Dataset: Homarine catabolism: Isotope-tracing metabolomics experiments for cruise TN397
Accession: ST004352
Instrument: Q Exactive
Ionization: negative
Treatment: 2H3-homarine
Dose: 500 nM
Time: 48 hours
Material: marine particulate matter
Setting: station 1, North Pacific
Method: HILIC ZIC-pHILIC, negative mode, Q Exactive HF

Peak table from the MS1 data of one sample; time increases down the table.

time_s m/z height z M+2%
497 119.024 2.7e5 - -
497 173.082 2.6e5 - -
497 160.051 2.5e5 - -
497 190.073 2.5e5 - -
497 179.057 2.4e5 - -
497 216.089 2.4e5 - -
497 94.040 2.3e5 - -
497 178.061 2.2e5 - -
497 174.078 2.2e5 - -
497 225.089 2.1e5 - -
497 184.062 2.1e5 - -
497 125.035 2.1e5 - -
497 146.035 2.1e5 - -
497 152.046 2.1e5 - -
497 110.043 2.0e5 - -
497 173.046 2.0e5 - -
497 187.062 2.0e5 - -
497 201.078 1.9e5 - -
497 198.078 1.9e5 - -
497 137.035 1.8e5 - -
497 158.046 1.8e5 - -
497 74.993 1.8e5 - -
497 151.062 1.7e5 - -
497 84.019 1.7e5 - -
497 164.046 1.7e5 - -
497 161.083 1.6e5 - -
497 139.050 1.6e5 - -
497 191.093 1.6e5 - -
497 215.105 1.6e5 - -
497 117.019 1.6e5 - -
497 127.050 1.6e5 - -
497 174.067 1.5e5 - -
497 109.051 1.5e5 - -
497 165.077 1.5e5 - -
497 162.078 1.5e5 - -
497 126.066 1.5e5 - -
497 164.082 1.5e5 - -
497 158.072 1.4e5 - -
497 110.024 1.4e5 - -
497 112.039 1.3e5 - -
497 104.024 1.3e5 - -
497 96.984 1.3e5 - -
497 95.060 1.3e5 - -
497 204.089 1.3e5 - -
497 140.046 1.2e5 - -
497 213.089 1.2e5 - -
497 169.051 1.1e5 - -
497 137.046 1.1e5 - -
497 123.067 1.1e5 - -
497 210.078 1.1e5 - -
497 72.992 1.1e5 - -
497 94.004 1.0e5 - -
497 203.093 1.0e5 - -
497 123.019 1.0e5 - -
497 112.051 1.0e5 - -
497 150.030 1.0e5 - -
497 228.089 9.9e4 - -
497 117.045 9.9e4 - -
497 151.050 9.8e4 - -
497 239.106 9.7e4 - -
497 185.083 9.7e4 - -
497 193.073 9.7e4 - -
497 138.030 9.5e4 - -
497 188.093 9.5e4 - -
497 85.040 8.7e4 - -
497 183.067 7.8e4 - -
497 154.946 7.7e4 - -
497 115.050 7.2e4 - -
497 126.030 7.1e4 - -
497 152.082 6.6e4 - -
497 114.055 6.2e4 - -
497 114.935 5.9e4 - -
497 119.035 5.4e4 - -
498 61.005 9.7e4 - -
498 99.055 8.2e4 - -
500 129.055 6.0e4 - -
501 61.001 4.7e5 - -
501 61.027 1.0e5 - -
501 174.906 9.9e4 - -
501 105.018 6.7e4 - -
501 117.091 5.8e4 - -
501 184.822 7.9e4 - -
501 256.879 5.9e4 - -
503 76.987 4.1e5 - -
503 256.236 7.0e4 - -
503 284.268 5.6e4 - -
503 85.039 4.5e4 - -
503 96.911 4.0e4 - -
504 116.927 6.9e4 - -
504 248.766 3.9e4 - -
505 135.970 6.6e4 - -
506 154.087 5.1e4 - -
507 140.918 3.4e5 - -
507 61.004 6.3e4 - -
508 96.976 4.5e5 - -
508 176.904 1.2e5 - -
508 214.081 8.6e4 - -
509 82.040 4.7e5 - -
510 71.013 5.5e4 - -
511 82.960 6.1e4 - -
512 124.039 4.7e4 - -
513 61.004 7.4e4 - -
513 226.909 4.0e4 - -
513 228.070 3.9e4 - -
514 253.883 7.0e4 - -
515 79.029 4.0e4 - -
515 215.009 6.5e4 - -
518 214.081 8.0e4 - -
519 123.055 2.4e5 - -
519 187.097 4.8e4 - -
519 132.019 3.8e4 - -
520 170.996 7.8e4 - -
521 104.024 1.0e5 - -
521 167.836 5.3e4 - -
522 73.016 8.8e4 - -
522 85.040 5.8e4 - -
522 129.030 4.3e4 - -
522 205.073 4.0e4 - -
522 230.105 3.9e4 - -
523 151.062 4.9e4 - -
523 74.961 4.8e4 - -
523 209.949 4.8e4 - -
523 61.010 4.2e4 - -
524 134.894 3.3e5 - -
524 242.104 5.7e4 - -
524 156.056 4.9e4 - -
524 213.089 4.7e4 - -
525 182.929 1.4e5 - -
525 117.091 4.0e4 - -
526 184.927 6.6e4 - -
526 191.093 5.5e4 - -
526 183.067 4.5e4 - -
527 128.891 3.5e5 - -
527 157.907 2.9e5 - -
527 136.891 1.2e5 - -
527 61.998 8.8e4 - -
527 166.062 5.8e4 - -
527 146.054 5.7e4 - -
528 66.008 4.7e5 - -
528 84.019 2.4e5 - -
528 172.028 1.6e5 - -
528 94.003 1.1e5 - -
528 179.057 1.0e5 - -
528 108.039 7.5e4 - -
528 186.043 6.3e4 - -
528 135.894 5.7e4 - -
528 154.061 5.5e4 - -
528 188.057 5.2e4 - -
528 204.088 4.7e4 - -
528 123.030 4.0e4 - -
529 180.052 1.7e5 - -
529 201.077 4.2e4 - -
530 132.867 6.6e4 - -
530 407.156 5.9e4 - -
530 96.921 5.0e4 - -
530 158.908 3.9e4 - -
531 210.931 4.4e5 - -
531 155.910 3.4e5 - -
531 132.953 1.2e5 - -
531 169.833 6.8e4 - -
531 314.906 5.4e4 - -
532 130.956 3.0e5 - -
532 244.083 1.3e5 - -
532 209.934 1.3e5 - -
532 61.036 1.0e5 - -
532 312.909 8.0e4 - -
532 159.905 7.3e4 - -
532 154.946 5.4e4 - -
533 138.874 8.4e4 - -
533 136.876 7.4e4 - -
533 211.931 7.3e4 - -
534 332.916 6.1e4 - -
534 154.086 4.4e4 - -
534 249.178 4.3e4 - -
535 133.886 4.8e4 - -
536 151.025 2.6e5 - -
536 330.919 1.5e5 - -
536 96.921 7.2e4 - -
536 134.864 5.6e4 - -
536 123.067 5.1e4 - -
538 135.944 5.3e5 - -
538 286.912 1.6e5 - -
538 61.027 7.4e4 - -
538 133.015 6.4e4 - -
538 328.169 5.1e4 - -
538 329.923 4.8e4 - -
538 293.176 4.0e4 - -
539 196.064 1.9e5 - -
539 186.018 1.5e5 - -
539 258.921 7.4e4 - -
541 183.067 5.7e4 - -
541 173.082 1.8e5 - -
541 108.056 1.4e5 - -
541 172.062 1.3e5 - -
541 191.057 8.1e4 - -
541 137.046 7.0e4 - -
541 164.046 6.8e4 - -
541 204.088 5.5e4 - -
541 61.004 5.4e4 - -
541 174.067 5.0e4 - -
